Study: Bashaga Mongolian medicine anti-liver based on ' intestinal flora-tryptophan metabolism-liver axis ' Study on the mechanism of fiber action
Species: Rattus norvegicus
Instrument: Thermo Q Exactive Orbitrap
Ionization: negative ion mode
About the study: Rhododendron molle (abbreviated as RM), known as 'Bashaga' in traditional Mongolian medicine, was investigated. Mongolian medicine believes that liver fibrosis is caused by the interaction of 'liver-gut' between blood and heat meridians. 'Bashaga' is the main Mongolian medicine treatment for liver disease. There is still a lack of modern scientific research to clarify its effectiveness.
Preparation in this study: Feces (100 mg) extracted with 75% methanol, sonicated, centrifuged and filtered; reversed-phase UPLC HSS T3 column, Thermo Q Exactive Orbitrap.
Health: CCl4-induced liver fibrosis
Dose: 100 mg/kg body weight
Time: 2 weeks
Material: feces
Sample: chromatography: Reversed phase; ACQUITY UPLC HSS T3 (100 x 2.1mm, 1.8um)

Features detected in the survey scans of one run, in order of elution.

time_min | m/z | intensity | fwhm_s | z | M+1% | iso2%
3.23 | 391.106 | 8.9e4 | 19 | - | - | -
3.23 | 155.865 | 8.8e4 | 21 | - | - | -
3.23 | 374.124 | 8.1e4 | 15 | - | - | -
3.23 | 335.208 | 7.0e4 | 9 | - | - | -
3.23 | 185.081 | 6.6e4 | 15 | - | - | -
3.23 | 377.992 | 5.8e4 | 9 | - | - | -
3.23 | 307.166 | 5.4e4 | 11 | - | - | -
3.23 | 321.110 | 5.1e4 | 11 | - | - | -
3.23 | 345.156 | 4.8e4 | 9 | - | - | -
3.23 | 356.047 | 4.6e4 | 13 | - | - | -
3.23 | 134.046 | 4.4e4 | 13 | - | - | -
3.23 | 295.130 | 3.6e4 | 15 | - | - | -
3.26 | 203.092 | 3.6e5 | 13 | - | - | -
3.26 | 409.111 | 1.9e5 | 13 | - | - | -
3.26 | 303.110 | 1.2e5 | 11 | - | - | -
3.26 | 243.899 | 9.3e4 | 13 | - | - | -
3.26 | 339.055 | 7.9e4 | 11 | - | - | -
3.26 | 292.083 | 4.0e4 | 11 | - | - | -
3.26 | 287.114 | 3.9e4 | 26 | - | - | -
3.30 | 301.129 | 3.6e5 | 17 | 1 | 15 | 21
3.30 | 181.050 | 2.4e5 | 8 | - | - | -
3.30 | 409.281 | 2.2e5 | 13 | - | - | -
3.30 | 472.277 | 1.8e5 | 8 | - | - | -
3.30 | 243.171 | 1.8e5 | 8 | - | - | -
3.30 | 269.103 | 1.8e5 | 13 | - | - | -
3.30 | 392.121 | 1.3e5 | 8 | - | - | -
3.30 | 513.107 | 1.3e5 | 13 | - | - | -
3.30 | 332.078 | 1.2e5 | 13 | - | - | -
3.30 | 471.133 | 1.2e5 | 17 | - | - | -
3.30 | 389.091 | 1.0e5 | 26 | - | - | -
3.30 | 348.123 | 1.0e5 | 15 | - | - | -
3.30 | 455.286 | 8.4e4 | 11 | - | - | -
3.30 | 347.080 | 7.9e4 | 26 | - | - | -
3.30 | 321.044 | 7.6e4 | 8 | - | - | -
3.30 | 330.065 | 6.3e4 | 21 | - | - | -
3.30 | 343.140 | 4.8e4 | 28 | - | - | -
3.30 | 207.069 | 4.7e4 | 11 | - | - | -
3.30 | 267.099 | 4.4e4 | 25 | - | - | -
3.33 | 257.103 | 4.6e5 | 15 | - | - | -
3.33 | 271.119 | 4.2e5 | 8 | - | - | -
3.33 | 261.134 | 3.9e5 | 21 | - | - | -
3.33 | 350.968 | 3.9e5 | 17 | - | - | -
3.33 | 361.096 | 3.7e5 | 26 | - | - | -
3.33 | 425.103 | 3.5e5 | 11 | - | - | -
3.33 | 274.033 | 3.0e5 | 11 | - | - | -
3.33 | 461.185 | 2.9e5 | 13 | 1 | 14 | -
3.33 | 335.117 | 2.5e5 | 19 | - | - | -
3.33 | 485.112 | 2.5e5 | 15 | - | - | -
3.33 | 289.075 | 2.4e5 | 13 | - | - | -
3.33 | 523.175 | 2.4e5 | 8 | - | - | -
3.33 | 339.112 | 2.3e5 | 13 | - | - | -
3.33 | 483.097 | 2.2e5 | 11 | - | - | -
3.33 | 279.091 | 2.2e5 | 11 | - | - | -
3.33 | 305.070 | 2.1e5 | 32 | - | - | -
3.33 | 281.070 | 2.1e5 | 11 | - | - | -
3.33 | 349.096 | 2.1e5 | 28 | - | - | -
3.33 | 227.057 | 2.0e5 | 11 | - | - | -
3.33 | 175.027 | 2.0e5 | 8 | - | - | -
3.33 | 189.113 | 1.9e5 | 15 | - | - | -
3.33 | 247.064 | 1.9e5 | 11 | - | - | -
3.33 | 323.117 | 1.8e5 | 26 | - | - | -
3.33 | 430.114 | 1.7e5 | 8 | - | - | -
3.33 | 257.060 | 1.7e5 | 11 | - | - | -
3.33 | 277.075 | 1.5e5 | 17 | - | - | -
3.33 | 228.027 | 1.5e5 | 8 | - | - | -
3.33 | 257.067 | 1.4e5 | 11 | - | - | -
3.33 | 151.039 | 1.3e5 | 13 | - | - | -
3.33 | 243.087 | 1.2e5 | 13 | - | - | -
3.33 | 299.095 | 1.2e5 | 8 | - | - | -
3.33 | 309.137 | 1.1e5 | 15 | - | - | -
3.33 | 256.070 | 1.1e5 | 15 | - | - | -
3.33 | 194.045 | 9.9e4 | 21 | - | - | -
3.33 | 308.079 | 9.6e4 | 36 | - | - | -
3.33 | 216.033 | 9.4e4 | 13 | - | - | -
3.33 | 301.075 | 9.2e4 | 19 | - | - | -
3.33 | 337.096 | 8.9e4 | 28 | - | - | -
3.33 | 335.081 | 8.8e4 | 40 | - | - | -
3.33 | 427.107 | 8.5e4 | 13 | - | - | -
3.33 | 275.060 | 8.4e4 | 23 | - | - | -
3.33 | 346.105 | 8.3e4 | 17 | - | - | -
3.33 | 359.044 | 8.3e4 | 15 | - | - | -
3.33 | 345.065 | 8.0e4 | 17 | - | - | -
3.33 | 439.107 | 7.8e4 | 19 | - | - | -
3.33 | 347.171 | 7.5e4 | 17 | - | - | -
3.33 | 296.114 | 7.4e4 | 11 | - | - | -
3.33 | 367.142 | 7.2e4 | 15 | - | - | -
3.33 | 283.084 | 7.1e4 | 8 | - | - | -
3.33 | 419.175 | 7.0e4 | 21 | - | - | -
3.33 | 233.048 | 6.5e4 | 19 | - | - | -
3.33 | 305.116 | 6.3e4 | 17 | - | - | -
3.37 | 413.099 | 4.2e5 | 11 | - | - | -
3.37 | 132.044 | 1.4e5 | 17 | - | - | -
3.41 | 539.170 | 4.5e5 | 11 | - | - | -
3.41 | 305.106 | 4.4e5 | 26 | - | - | -
3.41 | 333.101 | 4.4e5 | 13 | - | - | -
3.41 | 365.127 | 3.3e5 | 9 | - | - | -
3.41 | 201.076 | 3.3e5 | 9 | - | - | -
3.41 | 235.064 | 3.0e5 | 21 | - | - | -
3.41 | 467.065 | 2.7e5 | 11 | - | - | -
3.41 | 324.945 | 2.6e5 | 11 | - | - | -
3.41 | 351.148 | 2.5e5 | 7 | - | - | -
3.41 | 117.054 | 2.5e5 | 9 | - | - | -
3.41 | 271.082 | 2.1e5 | 9 | - | - | -
3.41 | 481.299 | 2.1e5 | 17 | 1 | 27 | -
3.41 | 366.887 | 2.0e5 | 13 | - | - | -
3.41 | 289.998 | 1.9e5 | 8 | - | - | -
3.41 | 333.135 | 1.7e5 | 9 | - | - | -
3.41 | 262.072 | 1.5e5 | 15 | - | - | -
3.41 | 329.034 | 1.5e5 | 7 | - | - | -
3.41 | 387.123 | 1.5e5 | 17 | - | - | -
3.41 | 443.229 | 1.2e5 | 36 | - | - | -
3.41 | 425.090 | 1.2e5 | 7 | - | - | -
3.41 | 411.111 | 1.1e5 | 13 | - | - | -
3.41 | 132.899 | 1.1e5 | 19 | - | - | -
3.41 | 171.019 | 1.1e5 | 40 | - | - | -
3.41 | 681.276 | 9.6e4 | 13 | - | - | -
3.41 | 333.065 | 8.5e4 | 28 | - | - | -
3.41 | 393.156 | 8.5e4 | 13 | - | - | -
3.41 | 333.156 | 7.7e4 | 13 | - | - | -
3.41 | 196.061 | 7.4e4 | 47 | - | - | -
3.41 | 477.142 | 7.3e4 | 15 | - | - | -
3.41 | 213.113 | 6.9e4 | 15 | - | - | -
3.41 | 419.098 | 6.4e4 | 13 | - | - | -
3.44 | 427.233 | 3.5e5 | 42 | - | - | -
3.44 | 435.206 | 3.4e5 | 11 | 1 | 24 | -
3.44 | 343.085 | 3.1e5 | 45 | - | - | -
3.44 | 255.087 | 2.8e5 | 21 | - | - | -
3.44 | 377.218 | 2.6e5 | 25 | - | - | -
3.44 | 368.884 | 2.4e5 | 9 | - | - | -
3.44 | 486.253 | 2.2e5 | 17 | - | - | -
3.44 | 197.117 | 1.9e5 | 6 | - | - | -
3.44 | 303.606 | 1.9e5 | 15 | - | - | -
3.44 | 515.122 | 1.8e5 | 9 | - | - | -
3.44 | 260.122 | 1.6e5 | 15 | - | - | -
3.44 | 445.190 | 1.2e5 | 15 | - | - | -
3.44 | 417.158 | 1.2e5 | 15 | - | - | -
3.44 | 233.139 | 1.1e5 | 17 | - | - | -
3.44 | 294.098 | 9.4e4 | 11 | - | - | -
3.44 | 199.097 | 8.3e4 | 13 | - | - | -
3.44 | 459.132 | 7.3e4 | 17 | - | - | -
3.44 | 451.255 | 7.1e4 | 9 | - | - | -
3.44 | 312.612 | 6.8e4 | 11 | - | - | -
3.44 | 304.614 | 6.7e4 | 21 | - | - | -
3.44 | 505.175 | 5.7e4 | 15 | - | - | -
3.44 | 291.145 | 4.6e4 | 17 | - | - | -
3.48 | 220.061 | 3.9e5 | 13 | - | - | -
3.48 | 287.096 | 2.1e5 | 28 | - | - | -
3.48 | 361.141 | 1.6e5 | 13 | - | - | -
3.48 | 230.103 | 1.3e5 | 11 | - | - | -
3.51 | 343.049 | 4.0e5 | 11 | - | - | -
3.51 | 177.055 | 3.3e5 | 6 | - | - | -
3.51 | 295.122 | 3.1e5 | 8 | - | - | -
3.51 | 133.065 | 2.7e5 | 6 | - | - | -
3.51 | 635.272 | 1.7e5 | 15 | 1 | 46 | -
3.51 | 631.240 | 1.0e5 | 8 | - | - | -
3.51 | 135.044 | 1.0e5 | 11 | - | - | -
3.51 | 109.039 | 8.8e4 | 17 | - | - | -
3.51 | 249.080 | 8.6e4 | 21 | - | - | -
3.51 | 137.034 | 5.9e4 | 19 | - | - | -
3.55 | 265.106 | 3.2e5 | 8 | - | - | -
3.55 | 466.292 | 2.9e5 | 13 | - | - | -
3.55 | 253.108 | 2.0e5 | 19 | - | - | -
3.55 | 424.219 | 1.6e5 | 15 | - | - | -
3.55 | 299.113 | 1.2e5 | 34 | - | - | -
3.55 | 329.070 | 1.1e5 | 17 | - | - | -
3.55 | 428.237 | 1.0e5 | 23 | - | - | -
3.62 | 196.007 | 4.7e5 | 8 | - | - | -
3.62 | 201.113 | 3.9e5 | 13 | - | - | -
3.62 | 254.103 | 3.3e5 | 8 | - | - | -
3.62 | 275.150 | 3.0e5 | 8 | - | - | -
3.62 | 423.075 | 2.7e5 | 13 | - | - | -
3.62 | 203.128 | 2.4e5 | 15 | - | - | -
3.62 | 323.161 | 2.3e5 | 8 | - | - | -
3.62 | 665.283 | 2.0e5 | 28 | - | - | -
3.62 | 591.282 | 1.6e5 | 11 | - | - | -
3.62 | 461.055 | 1.6e5 | 11 | - | - | -
3.62 | 213.076 | 1.4e5 | 25 | - | - | -
3.62 | 311.116 | 1.1e5 | 11 | - | - | -
3.62 | 443.138 | 8.1e4 | 17 | - | - | -
3.62 | 146.965 | 8.1e4 | 17 | - | - | -
3.62 | 261.171 | 6.2e4 | 15 | - | - | -
3.65 | 190.050 | 5.0e5 | 8 | - | - | -
3.65 | 146.060 | 4.9e5 | 13 | - | - | -
3.65 | 345.101 | 4.8e5 | 36 | - | - | -
3.65 | 231.123 | 4.5e5 | 13 | - | - | -
3.65 | 441.122 | 4.3e5 | 8 | - | - | -
3.65 | 281.139 | 4.2e5 | 28 | - | - | -
3.65 | 435.166 | 4.1e5 | 8 | - | - | -
3.65 | 313.166 | 4.0e5 | 28 | - | - | -
3.65 | 349.132 | 3.8e5 | 13 | - | - | -
3.65 | 456.281 | 3.4e5 | 8 | - | - | -
3.65 | 407.265 | 3.3e5 | 11 | 1 | 26 | -
3.65 | 393.286 | 3.2e5 | 8 | - | - | -
3.65 | 333.192 | 2.9e5 | 13 | - | - | -
3.65 | 319.212 | 2.5e5 | 19 | - | - | -
3.65 | 399.084 | 2.4e5 | 8 | - | - | -
3.65 | 331.176 | 2.3e5 | 25 | - | - | -
3.65 | 453.250 | 2.3e5 | 38 | - | - | -
3.65 | 375.202 | 2.2e5 | 19 | - | - | -
3.65 | 137.023 | 2.2e5 | 11 | - | - | -
3.65 | 457.117 | 2.2e5 | 8 | - | - | -
3.65 | 439.292 | 2.2e5 | 8 | - | - | -
3.65 | 423.296 | 2.1e5 | 8 | - | - | -
3.65 | 181.086 | 2.0e5 | 8 | - | - | -
3.65 | 269.103 | 2.0e5 | 8 | - | - | -
3.65 | 329.160 | 1.9e5 | 21 | - | - | -
3.65 | 425.218 | 1.8e5 | 28 | - | - | -
3.65 | 275.060 | 1.8e5 | 13 | - | - | -
3.65 | 325.096 | 1.7e5 | 11 | - | - | -
3.65 | 470.260 | 1.6e5 | 8 | - | - | -
3.65 | 236.072 | 1.5e5 | 13 | - | - | -
3.65 | 435.260 | 1.5e5 | 21 | - | - | -
3.65 | 317.160 | 1.5e5 | 17 | - | - | -
3.65 | 515.322 | 1.4e5 | 11 | - | - | -
3.65 | 303.181 | 1.4e5 | 17 | - | - | -
3.65 | 461.148 | 1.4e5 | 17 | - | - | -
3.65 | 448.281 | 1.3e5 | 8 | - | - | -
3.65 | 455.265 | 1.3e5 | 11 | - | - | -
3.65 | 545.333 | 1.2e5 | 15 | - | - | -
3.65 | 703.263 | 1.2e5 | 11 | - | - | -
3.65 | 288.619 | 1.2e5 | 6 | - | - | -
3.65 | 412.242 | 1.1e5 | 8 | - | - | -
3.65 | 313.129 | 1.1e5 | 17 | - | - | -
3.65 | 439.164 | 1.1e5 | 6 | - | - | -
3.65 | 437.148 | 1.0e5 | 11 | - | - | -
3.65 | 216.013 | 9.1e4 | 57 | - | - | -
3.69 | 285.134 | 4.3e5 | 34 | - | - | -
3.69 | 579.150 | 4.2e5 | 13 | - | - | -
3.69 | 403.141 | 3.8e5 | 17 | - | - | -
3.69 | 309.101 | 3.7e5 | 15 | - | - | -
3.69 | 339.094 | 2.9e5 | 11 | - | - | -
3.69 | 401.125 | 2.7e5 | 15 | - | - | -
3.69 | 341.103 | 2.7e5 | 8 | - | - | -
3.69 | 530.254 | 2.4e5 | 13 | - | - | -
3.69 | 373.095 | 2.4e5 | 13 | - | - | -
3.69 | 543.318 | 2.2e5 | 19 | - | - | -
3.69 | 360.211 | 2.1e5 | 21 | - | - | -
3.69 | 498.315 | 2.0e5 | 17 | - | - | -
3.69 | 281.070 | 1.9e5 | 13 | - | - | -
3.69 | 453.297 | 1.9e5 | 11 | - | - | -
3.69 | 227.092 | 1.9e5 | 13 | - | - | -
3.69 | 431.135 | 1.8e5 | 23 | - | - | -
3.69 | 211.097 | 1.7e5 | 11 | - | - | -
3.69 | 417.249 | 1.6e5 | 11 | - | - | -
3.69 | 555.317 | 1.6e5 | 30 | - | - | -
3.69 | 483.260 | 1.5e5 | 28 | - | - | -
3.69 | 315.090 | 1.4e5 | 13 | - | - | -
3.69 | 635.309 | 1.3e5 | 21 | - | - | -
3.69 | 227.067 | 1.2e5 | 15 | - | - | -
3.69 | 315.145 | 1.2e5 | 23 | - | - | -
3.69 | 397.223 | 1.2e5 | 25 | - | - | -
3.69 | 281.078 | 1.1e5 | 15 | - | - | -
3.72 | 353.127 | 4.8e5 | 17 | - | - | -
3.72 | 263.096 | 4.2e5 | 15 | - | - | -
3.72 | 450.297 | 3.2e5 | 13 | - | - | -
3.72 | 347.207 | 2.5e5 | 21 | - | - | -
3.72 | 613.192 | 2.1e5 | 15 | - | - | -
3.72 | 429.249 | 1.1e5 | 15 | - | - | -
3.72 | 217.144 | 9.9e4 | 11 | - | - | -
3.76 | 283.119 | 4.8e5 | 17 | - | - | -
3.76 | 375.109 | 4.4e5 | 15 | - | - | -
3.76 | 244.119 | 3.5e5 | 9 | - | - | -
3.76 | 541.302 | 2.5e5 | 26 | - | - | -
3.76 | 449.184 | 2.4e5 | 28 | - | - | -
3.76 | 244.070 | 2.3e5 | 19 | - | - | -
3.76 | 417.213 | 2.0e5 | 28 | - | - | -
3.76 | 345.192 | 1.9e5 | 21 | - | - | -
3.76 | 343.176 | 1.6e5 | 30 | - | - | -
3.76 | 383.244 | 1.6e5 | 13 | - | - | -
3.76 | 343.120 | 1.5e5 | 15 | - | - | -
3.76 | 553.302 | 1.5e5 | 28 | - | - | -
3.76 | 589.303 | 1.5e5 | 21 | - | - | -
3.76 | 419.228 | 1.3e5 | 25 | - | - | -
3.76 | 511.291 | 1.3e5 | 30 | - | - | -
3.79 | 385.223 | 4.9e5 | 51 | - | - | -
3.79 | 299.095 | 4.6e5 | 15 | - | - | -
3.79 | 541.207 | 4.1e5 | 15 | - | - | -
3.79 | 247.155 | 3.8e5 | 11 | - | - | -
3.79 | 335.117 | 3.6e5 | 17 | - | - | -
3.79 | 381.159 | 3.5e5 | 19 | - | - | -
3.79 | 405.249 | 3.5e5 | 28 | - | - | -
3.79 | 395.291 | 3.2e5 | 9 | - | - | -
3.79 | 357.192 | 3.0e5 | 34 | - | - | -
3.79 | 297.134 | 2.9e5 | 26 | - | - | -
3.79 | 447.169 | 2.9e5 | 26 | - | - | -
3.79 | 571.255 | 2.8e5 | 15 | - | - | -
3.79 | 603.320 | 2.8e5 | 39 | - | - | -
3.79 | 617.299 | 2.8e5 | 28 | - | - | -
3.79 | 523.291 | 2.6e5 | 23 | - | - | -
3.79 | 229.108 | 2.6e5 | 19 | - | - | -
3.79 | 413.255 | 2.6e5 | 36 | - | - | -
3.79 | 559.258 | 2.4e5 | 28 | - | - | -
3.79 | 513.307 | 2.3e5 | 21 | - | - | -
3.79 | 631.276 | 2.3e5 | 8 | - | - | -
3.79 | 557.241 | 2.3e5 | 17 | - | - | -
3.79 | 599.176 | 2.3e5 | 11 | - | - | -
3.79 | 401.163 | 2.2e5 | 23 | - | - | -
3.79 | 231.160 | 2.1e5 | 9 | - | - | -
3.79 | 454.266 | 2.1e5 | 28 | - | - | -
3.79 | 499.200 | 2.1e5 | 26 | - | - | -
3.79 | 355.176 | 2.0e5 | 41 | - | - | -
3.79 | 363.110 | 2.0e5 | 17 | - | - | -
3.79 | 429.195 | 1.9e5 | 28 | - | - | -
3.79 | 221.085 | 1.9e5 | 13 | - | - | -
3.79 | 267.091 | 1.9e5 | 8 | - | - | -
3.79 | 379.143 | 1.8e5 | 38 | - | - | -
3.79 | 301.111 | 1.7e5 | 13 | - | - | -
3.79 | 471.169 | 1.7e5 | 15 | - | - | -
3.79 | 467.195 | 1.6e5 | 21 | - | - | -
3.79 | 615.284 | 1.6e5 | 30 | - | - | -
3.79 | 573.273 | 1.6e5 | 28 | - | - | -
3.79 | 489.180 | 1.5e5 | 26 | - | - | -
3.79 | 605.336 | 1.4e5 | 37 | - | - | -
3.79 | 331.085 | 1.3e5 | 19 | - | - | -
3.79 | 437.302 | 1.3e5 | 13 | - | - | -
3.79 | 410.239 | 1.1e5 | 11 | - | - | -
3.83 | 241.144 | 4.9e5 | 15 | - | - | -
3.83 | 351.112 | 4.8e5 | 13 | - | - | -
3.83 | 495.296 | 4.4e5 | 28 | - | - | -
3.83 | 351.218 | 4.0e5 | 47 | - | - | -
3.83 | 361.093 | 4.0e5 | 19 | - | - | -
3.83 | 433.190 | 3.9e5 | 32 | - | - | -
3.83 | 539.322 | 3.7e5 | 41 | 1 | 34 | -
3.83 | 269.139 | 3.5e5 | 28 | - | - | -
3.83 | 633.243 | 3.4e5 | 9 | - | - | -
3.83 | 553.338 | 3.2e5 | 21 | - | - | -
3.83 | 555.187 | 3.2e5 | 11 | - | - | -
3.83 | 425.185 | 3.1e5 | 24 | - | - | -
3.83 | 337.133 | 3.1e5 | 19 | - | - | -
3.83 | 311.150 | 3.0e5 | 30 | - | - | -
3.83 | 503.233 | 3.0e5 | 17 | - | - | -
3.83 | 615.207 | 2.9e5 | 9 | - | - | -
3.83 | 574.305 | 2.7e5 | 11 | - | - | -
3.83 | 239.128 | 2.7e5 | 19 | - | - | -
3.83 | 467.135 | 2.7e5 | 11 | - | - | -
3.83 | 333.138 | 2.5e5 | 28 | - | - | -
3.83 | 437.221 | 2.5e5 | 19 | - | - | -
3.83 | 601.305 | 2.3e5 | 41 | - | - | -
3.83 | 327.181 | 2.3e5 | 26 | - | - | -
3.83 | 197.081 | 2.3e5 | 11 | - | - | -
3.83 | 255.124 | 2.3e5 | 28 | - | - | -
3.83 | 289.112 | 2.1e5 | 23 | - | - | -
3.83 | 282.085 | 2.1e5 | 26 | - | - | -
3.83 | 327.090 | 2.1e5 | 21 | - | - | -
3.83 | 597.161 | 2.0e5 | 9 | - | - | -
3.83 | 619.315 | 1.9e5 | 28 | - | - | -
3.83 | 459.168 | 1.7e5 | 15 | - | - | -
3.83 | 489.270 | 1.7e5 | 13 | - | - | -
3.83 | 643.334 | 1.7e5 | 19 | - | - | -
3.83 | 455.174 | 1.6e5 | 28 | - | - | -
3.83 | 555.262 | 1.5e5 | 47 | - | - | -
3.83 | 263.129 | 1.5e5 | 15 | - | - | -
3.83 | 621.330 | 1.4e5 | 30 | - | - | -
3.83 | 341.160 | 1.3e5 | 32 | - | - | -
3.83 | 185.081 | 1.3e5 | 13 | - | - | -
3.83 | 484.208 | 1.2e5 | 41 | - | - | -
3.83 | 451.235 | 1.1e5 | 17 | - | - | -
3.83 | 399.148 | 1.1e5 | 15 | - | - | -
3.83 | 516.292 | 1.1e5 | 32 | - | - | -
3.83 | 513.215 | 1.1e5 | 9 | - | - | -
3.87 | 421.152 | 4.9e5 | 21 | - | - | -
3.87 | 525.307 | 4.6e5 | 30 | 1 | 28 | -
3.87 | 315.181 | 4.1e5 | 32 | - | - | -
3.87 | 291.091 | 3.7e5 | 17 | - | - | -
3.87 | 631.239 | 3.6e5 | 13 | - | - | -
3.87 | 470.229 | 3.3e5 | 17 | - | - | -
3.87 | 541.338 | 3.0e5 | 28 | - | - | -
3.87 | 261.113 | 2.8e5 | 19 | - | - | -
3.87 | 317.151 | 2.7e5 | 9 | - | - | -
3.87 | 167.034 | 2.3e5 | 13 | - | - | -
3.87 | 433.151 | 2.0e5 | 21 | - | - | -
3.87 | 267.124 | 1.9e5 | 34 | - | - | -
3.87 | 445.153 | 1.7e5 | 19 | - | - | -
3.87 | 555.353 | 1.6e5 | 39 | - | - | -
3.87 | 465.179 | 1.4e5 | 36 | - | - | -
3.87 | 419.184 | 1.4e5 | 17 | - | - | -
3.87 | 325.131 | 1.4e5 | 13 | - | - | -
3.87 | 303.109 | 1.3e5 | 13 | - | - | -
3.90 | 299.186 | 4.5e5 | 24 | - | - | -
3.90 | 267.160 | 4.2e5 | 22 | - | - | -
3.90 | 411.106 | 4.2e5 | 9 | - | - | -
3.90 | 163.039 | 3.5e5 | 13 | - | - | -
3.90 | 391.104 | 3.0e5 | 9 | - | - | -
3.90 | 337.166 | 3.0e5 | 13 | - | - | -
3.90 | 265.144 | 2.9e5 | 23 | - | - | -
3.90 | 297.171 | 2.8e5 | 39 | - | - | -
3.90 | 409.259 | 2.6e5 | 32 | - | - | -
3.90 | 259.181 | 2.3e5 | 17 | - | - | -
3.90 | 399.202 | 2.1e5 | 36 | - | - | -
3.90 | 510.315 | 1.7e5 | 45 | - | - | -
3.90 | 366.236 | 1.7e5 | 9 | - | - | -
3.90 | 515.232 | 1.4e5 | 32 | - | - | -
3.90 | 561.273 | 1.3e5 | 28 | - | - | -
3.90 | 328.221 | 1.2e5 | 43 | - | - | -
3.90 | 569.333 | 1.1e5 | 24 | - | - | -
3.94 | 493.300 | 4.3e5 | 9 | - | - | -
3.94 | 881.396 | 4.2e5 | 11 | 1 | 59 | -
3.94 | 645.255 | 4.1e5 | 9 | - | - | -
3.94 | 378.119 | 3.4e5 | 15 | - | - | -
3.94 | 279.123 | 3.3e5 | 15 | - | - | -
